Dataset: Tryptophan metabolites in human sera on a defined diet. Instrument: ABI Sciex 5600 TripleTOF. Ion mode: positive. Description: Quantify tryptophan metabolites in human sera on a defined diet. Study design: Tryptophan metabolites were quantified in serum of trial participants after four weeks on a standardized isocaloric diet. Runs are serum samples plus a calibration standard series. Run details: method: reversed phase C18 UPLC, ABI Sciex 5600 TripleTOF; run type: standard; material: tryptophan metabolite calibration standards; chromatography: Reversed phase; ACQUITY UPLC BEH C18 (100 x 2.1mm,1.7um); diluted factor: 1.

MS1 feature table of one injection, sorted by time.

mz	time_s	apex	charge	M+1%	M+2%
307.192	996	1.4e2	-	-	-
189.147	996	1.4e2	-	-	-
483.470	996	1.4e2	-	-	-
377.375	996	1.3e2	-	-	-
266.204	996	1.3e2	-	-	-
174.100	996	1.2e2	-	-	-
425.269	996	1.2e2	-	-	-
215.114	996	1.2e2	-	-	-
337.204	996	1.2e2	-	-	-
223.158	996	1.2e2	-	-	-
258.130	996	1.1e2	-	-	-
203.076	996	1.1e2	-	-	-
490.436	996	1.0e2	-	-	-
135.093	996	9.0e1	-	-	-
153.143	996	8.7e1	-	-	-
295.188	998	1.9e2	-	-	-
239.178	998	1.8e2	-	-	-
438.436	998	1.5e2	-	-	-
257.278	998	1.4e2	-	-	-
351.293	998	1.2e2	-	-	-
204.158	998	1.1e2	-	-	-
166.008	998	8.1e1	-	-	-
147.102	998	6.8e1	-	-	-
197.139	1001	1.3e2	-	-	-
168.090	1001	1.2e2	-	-	-
340.391	1001	7.5e1	-	-	-
229.167	1003	1.1e2	-	-	-
129.081	1003	8.3e1	-	-	-
351.222	1003	8.3e1	-	-	-
235.120	1003	5.7e1	-	-	-
339.188	1005	6.5e1	-	-	-
67.045	1005	4.1e1	-	-	-
209.104	1007	1.4e2	-	-	-
295.184	1007	1.2e2	-	-	-
323.186	1007	9.3e1	-	-	-
139.054	1007	8.5e1	-	-	-
79.027	1007	6.9e1	-	-	-
113.045	1007	6.2e1	-	-	-
293.141	1007	6.0e1	-	-	-
107.095	1010	5.7e1	-	-	-
